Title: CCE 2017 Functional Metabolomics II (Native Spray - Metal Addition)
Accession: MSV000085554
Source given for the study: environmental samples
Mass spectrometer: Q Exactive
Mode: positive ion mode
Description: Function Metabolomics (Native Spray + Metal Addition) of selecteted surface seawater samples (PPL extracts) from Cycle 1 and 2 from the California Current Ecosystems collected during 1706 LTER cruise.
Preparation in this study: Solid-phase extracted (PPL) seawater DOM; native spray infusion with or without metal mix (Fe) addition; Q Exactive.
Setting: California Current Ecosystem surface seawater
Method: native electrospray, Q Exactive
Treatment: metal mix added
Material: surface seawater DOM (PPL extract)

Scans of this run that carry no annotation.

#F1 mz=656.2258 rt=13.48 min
# mz;I(rel)
371.1015;0.125
355.0687;0.308
299.0608;0.080
285.0102;0.120
241.9944;0.052
237.0791;1.000
223.0641;0.188
117.9792;0.048
101.0463;0.044
95.0861;0.054
91.0579;0.101
82.9455;0.062
79.0243;0.043

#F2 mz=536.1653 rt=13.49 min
# mz;I(rel)
503.1072;0.047
415.0367;0.137
359.0285;0.078
344.9763;0.154
341.0184;0.011
322.0782;0.010
299.0616;1.000
283.0302;0.065
281.0508;0.151
266.9995;0.011
239.0950;0.078
227.0226;0.011
225.0430;0.047
223.0637;0.048
221.0841;0.036
167.0555;0.230
149.0449;0.185
91.0579;0.115

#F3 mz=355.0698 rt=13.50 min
# mz;I(rel)
355.0698;0.963
311.8894;0.108
311.8606;0.127
311.8304;0.104
303.0208;0.091
285.0096;1.000
275.3327;0.060
274.0474;0.060
268.9781;0.227
114.0739;0.076
107.0699;0.057
91.0580;0.956
77.9660;0.097

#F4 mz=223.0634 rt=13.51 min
# mz;I(rel)
223.0641;1.000
205.1235;0.420
181.1230;0.198
163.1118;0.634
149.0234;0.426
145.1011;0.303
136.0006;0.180
134.9964;0.415
125.0964;0.272
123.0804;0.193
116.9862;0.614
107.0859;0.604
98.9757;0.621
97.0291;0.167
85.0289;0.174
77.9704;0.260

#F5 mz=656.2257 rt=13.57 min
# mz;I(rel)
629.1487;0.055
436.9906;0.067
429.0874;0.123
371.1017;0.249
355.0694;0.427
313.1518;0.057
311.8120;0.124
311.7828;0.123
311.7529;0.070
299.0625;0.089
297.0821;0.074
285.0100;0.204
237.0792;1.000
225.0409;0.074
223.0636;0.221
141.0309;0.055
110.0937;0.051
104.0731;0.052
91.0578;0.176
77.9468;0.076

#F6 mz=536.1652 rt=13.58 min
# mz;I(rel)
519.1372;0.010
503.1073;0.053
415.0365;0.132
359.0284;0.084
344.9763;0.160
341.0178;0.011
324.9870;0.010
322.0764;0.013
299.0616;1.000
297.0822;0.013
283.0299;0.062
281.0510;0.153
239.0950;0.078
225.0428;0.045
223.0636;0.040
221.0843;0.033
167.0554;0.262
149.0449;0.180
91.0579;0.104

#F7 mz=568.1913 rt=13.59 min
# mz;I(rel)
415.0366;0.089
373.0800;0.071
371.1004;0.215
359.0282;0.140
355.0699;0.694
344.9764;0.090
311.7897;0.044
311.7576;0.043
299.0616;1.000
297.0826;0.072
285.0096;0.400
283.0309;0.067
281.0511;0.148
268.9788;0.081
239.0960;0.039
237.0792;0.875
225.0430;0.229
223.0636;0.241
184.0739;0.052
167.0554;0.161
149.0447;0.099
91.0579;0.378

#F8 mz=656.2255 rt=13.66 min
# mz;I(rel)
607.1831;0.051
576.1077;0.056
411.0977;0.055
394.1522;0.058
355.0721;0.076
311.7579;0.102
311.7282;0.117
311.6967;0.107
237.0790;1.000
223.0631;0.077
147.8807;0.046
77.9332;0.100
77.9294;0.090
75.1096;0.046

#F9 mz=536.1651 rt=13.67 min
# mz;I(rel)
503.1075;0.053
415.0365;0.124
359.0284;0.084
344.9762;0.157
342.9974;0.010
299.0616;1.000
283.0304;0.064
281.0508;0.139
239.0947;0.079
225.0428;0.045
223.0634;0.044
221.0840;0.032
167.0554;0.227
149.0449;0.184
91.0579;0.104

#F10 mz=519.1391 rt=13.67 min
# mz;I(rel)
415.0368;0.094
359.0290;0.087
344.9761;0.199
311.8651;0.050
311.8354;0.047
311.8033;0.043
309.1170;0.023
299.0619;1.000
283.0290;0.107
281.0516;0.140
239.0957;0.074
225.0424;0.063
223.0642;0.029
221.0836;0.045
173.1021;0.028
167.0557;0.315
149.0449;0.214
91.0581;0.166
77.9599;0.043
77.9561;0.029

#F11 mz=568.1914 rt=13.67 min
# mz;I(rel)
503.1077;0.040
415.0368;0.089
373.0807;0.049
371.1010;0.218
359.0283;0.117
355.0698;0.619
344.9761;0.092
303.0207;0.042
299.0616;1.000
297.0820;0.052
285.0095;0.353
283.0301;0.054
281.0509;0.131
268.9782;0.070
239.0947;0.053
237.0792;0.815
227.0221;0.032
225.0428;0.190
223.0635;0.309
167.0554;0.163
149.0448;0.106
91.0579;0.337

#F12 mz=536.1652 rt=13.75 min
# mz;I(rel)
503.1073;0.058
415.0363;0.132
359.0284;0.088
344.9762;0.160
342.9958;0.010
299.0615;1.000
283.0298;0.065
281.0508;0.159
239.0948;0.073
225.0428;0.048
223.0638;0.044
221.0841;0.034
167.0554;0.235
149.0448;0.172
91.0578;0.105

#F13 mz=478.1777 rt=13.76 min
# mz;I(rel)
373.0801;0.080
371.1014;0.194
355.0698;0.778
339.0370;0.018
311.8397;0.028
311.8111;0.023
303.0206;0.063
299.0616;1.000
297.0823;0.146
285.0095;0.396
283.0312;0.079
281.0509;0.141
268.9788;0.088
266.9997;0.036
239.0949;0.320
227.0221;0.088
225.0428;0.373
223.0636;0.457
221.0845;0.137
114.0739;0.028
91.0579;0.383
77.9573;0.020

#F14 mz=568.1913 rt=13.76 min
# mz;I(rel)
503.1082;0.036
415.0363;0.097
373.0802;0.059
371.1011;0.217
359.0284;0.120
355.0696;0.629
344.9763;0.107
303.0199;0.038
299.0615;1.000
297.0829;0.049
285.0094;0.383
283.0301;0.062
281.0508;0.130
268.9781;0.085
239.0946;0.056
237.0791;0.829
227.0222;0.040
225.0428;0.198
223.0635;0.307
167.0554;0.185
149.0448;0.115
91.0579;0.375

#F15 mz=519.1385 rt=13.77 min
# mz;I(rel)
415.0354;0.105
359.0282;0.113
344.9756;0.215
311.8250;0.045
311.7949;0.031
299.0616;1.000
298.8673;0.024
283.0305;0.115
281.0516;0.156
266.9984;0.024
239.0947;0.053
225.0430;0.057
223.0623;0.028
221.0858;0.030
167.0555;0.308
149.0448;0.236
114.0737;0.025
91.0579;0.164
77.9575;0.028
77.9536;0.032

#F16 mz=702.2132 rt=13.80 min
# mz;I(rel)
445.1196;0.084
429.0886;0.356
373.0811;0.090
371.1006;0.365
359.0287;0.669
355.0699;1.000
342.9968;0.081
341.0179;0.060
303.0209;0.072
299.0613;0.653
297.0821;0.100
285.0095;0.618
283.0302;0.088
281.0512;0.102
268.9788;0.108
227.0216;0.058
225.0428;0.304
223.0638;0.426
167.0556;0.229
149.0454;0.158
114.0731;0.053
91.0579;0.641

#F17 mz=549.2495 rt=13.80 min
# mz;I(rel)
549.2493;1.000
521.2538;0.061
514.4889;0.020
505.2615;0.177
503.2422;0.031
493.2221;0.323
492.2156;0.061
490.2335;0.035
478.2042;0.022
477.2645;0.072
474.4256;0.021
465.2278;0.278
461.2695;0.027
437.2327;0.116
436.2260;0.066
421.2381;0.032
311.7546;0.030
311.7254;0.047
311.6951;0.023
77.9360;0.020
77.9323;0.025
77.9285;0.023

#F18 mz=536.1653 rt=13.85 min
# mz;I(rel)
503.1075;0.056
415.0365;0.120
359.0284;0.087
344.9763;0.148
341.0178;0.010
299.0616;1.000
297.0820;0.010
283.0302;0.065
281.0509;0.152
239.0947;0.070
227.0219;0.011
225.0431;0.042
223.0634;0.041
221.0838;0.030
167.0555;0.244
149.0449;0.171
91.0579;0.100

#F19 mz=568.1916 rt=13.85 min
# mz;I(rel)
503.1078;0.035
415.0361;0.094
373.0809;0.062
371.1015;0.213
359.0281;0.118
355.0699;0.623
344.9769;0.099
303.0208;0.040
299.0615;1.000
297.0830;0.061
285.0095;0.329
283.0300;0.053
281.0503;0.124
268.9783;0.079
239.0952;0.050
237.0792;0.791
227.0227;0.039
225.0428;0.180
223.0637;0.284
167.0554;0.159
149.0449;0.099
91.0579;0.364

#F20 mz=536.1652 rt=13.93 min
# mz;I(rel)
503.1080;0.053
415.0367;0.120
359.0282;0.076
344.9763;0.156
342.9968;0.010
324.9860;0.011
299.0615;1.000
283.0300;0.060
281.0508;0.154
266.9994;0.012
239.0947;0.078
225.0427;0.044
223.0638;0.049
221.0847;0.034
167.0554;0.258
149.0449;0.193
91.0579;0.115

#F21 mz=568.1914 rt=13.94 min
# mz;I(rel)
429.0884;0.053
415.0354;0.105
373.0812;0.058
371.1008;0.188
359.0274;0.110
355.0696;0.575
344.9767;0.085
311.7737;0.043
311.7429;0.043
303.0199;0.044
299.0613;1.000
297.0831;0.062
285.0095;0.331
283.0303;0.043
281.0501;0.110
268.9781;0.060
237.0790;0.688
225.0426;0.187
223.0635;0.267
167.0552;0.164
149.0450;0.115
91.0578;0.347

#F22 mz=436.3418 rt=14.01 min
# mz;I(rel)
372.7298;0.031
239.0755;0.267
238.0800;0.106
237.0785;0.183
167.0335;0.166
160.0172;0.022
149.0234;1.000
147.0773;0.026
83.9339;0.024

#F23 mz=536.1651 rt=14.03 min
# mz;I(rel)
503.1064;0.056
415.0356;0.116
359.0279;0.072
344.9763;0.164
341.0168;0.017
299.0614;1.000
297.0813;0.013
283.0301;0.063
281.0508;0.151
239.0947;0.078
225.0428;0.044
223.0637;0.036
221.0845;0.030
167.0553;0.236
149.0448;0.179
91.0579;0.107

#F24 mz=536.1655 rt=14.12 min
# mz;I(rel)
519.1342;0.020
503.1079;0.054
415.0358;0.132
359.0283;0.081
344.9760;0.151
341.0179;0.013
311.7294;0.014
311.6954;0.018
299.0615;1.000
283.0302;0.052
281.0506;0.148
239.0949;0.073
227.0221;0.010
225.0426;0.043
223.0636;0.043
221.0841;0.027
167.0554;0.248
149.0449;0.175
91.0578;0.103
77.9255;0.010

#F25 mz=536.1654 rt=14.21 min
# mz;I(rel)
519.1344;0.016
503.1073;0.061
415.0360;0.116
359.0283;0.096
344.9761;0.141
342.9960;0.012
326.9646;0.011
311.8674;0.011
311.8356;0.018
311.7950;0.017
299.0614;1.000
283.0297;0.060
281.0506;0.145
239.0949;0.083
225.0423;0.041
223.0641;0.040
221.0845;0.037
167.0554;0.247
149.0448;0.198
91.0579;0.105
77.9555;0.012
77.9501;0.011

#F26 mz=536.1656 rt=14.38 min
# mz;I(rel)
503.1074;0.040
415.0363;0.129
359.0298;0.085
344.9762;0.146
341.0180;0.016
311.9254;0.016
311.8667;0.031
311.8292;0.017
311.7872;0.013
299.0616;1.000
283.0291;0.067
281.0508;0.116
267.0002;0.013
239.0952;0.082
225.0432;0.047
223.0642;0.042
221.0843;0.033
167.0555;0.247
149.0449;0.191
91.0580;0.123
77.9634;0.014
77.9583;0.013

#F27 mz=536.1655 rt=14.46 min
# mz;I(rel)
503.1081;0.070
415.0367;0.121
359.0282;0.071
344.9761;0.142
341.0169;0.022
326.9683;0.013
311.8827;0.015
311.8534;0.030
311.8192;0.022
299.0615;1.000
283.0309;0.052
281.0504;0.173
268.0392;0.013
239.0946;0.072
225.0434;0.041
223.0644;0.044
221.0842;0.039
167.0553;0.252
149.0448;0.171
91.0579;0.087
77.9642;0.018
77.9603;0.014

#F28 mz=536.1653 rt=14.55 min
# mz;I(rel)
503.1075;0.047
415.0366;0.114
359.0277;0.084
344.9755;0.127
341.0187;0.018
311.9421;0.015
311.9131;0.018
311.8830;0.028
311.8446;0.025
299.0614;1.000
297.0815;0.015
283.0303;0.046
281.0508;0.143
239.0950;0.069
225.0432;0.040
223.0629;0.056
221.0829;0.048
167.0554;0.228
149.0449;0.178
91.0579;0.087
77.9671;0.012
77.9623;0.018

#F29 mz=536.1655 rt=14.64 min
# mz;I(rel)
519.1398;0.016
503.1093;0.032
415.0378;0.132
359.0278;0.078
344.9769;0.136
311.9258;0.020
311.8941;0.031
311.8578;0.017
299.0616;1.000
297.0813;0.018
283.0305;0.059
281.0504;0.151
239.0947;0.083
227.0218;0.016
225.0426;0.036
223.0639;0.048
221.0845;0.035
167.0554;0.255
149.0449;0.163
91.0580;0.104
77.9703;0.018
77.9656;0.015

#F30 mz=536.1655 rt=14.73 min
# mz;I(rel)
503.1079;0.060
415.0363;0.101
359.0281;0.103
344.9757;0.127
322.0776;0.022
311.9249;0.021
311.8958;0.033
311.8558;0.036
311.8135;0.016
299.0615;1.000
283.0302;0.066
281.0505;0.129
239.0941;0.097
225.0440;0.031
223.0639;0.030
221.0859;0.036
167.0555;0.243
149.0448;0.177
91.0579;0.129
77.9745;0.014
77.9704;0.025
77.9659;0.023
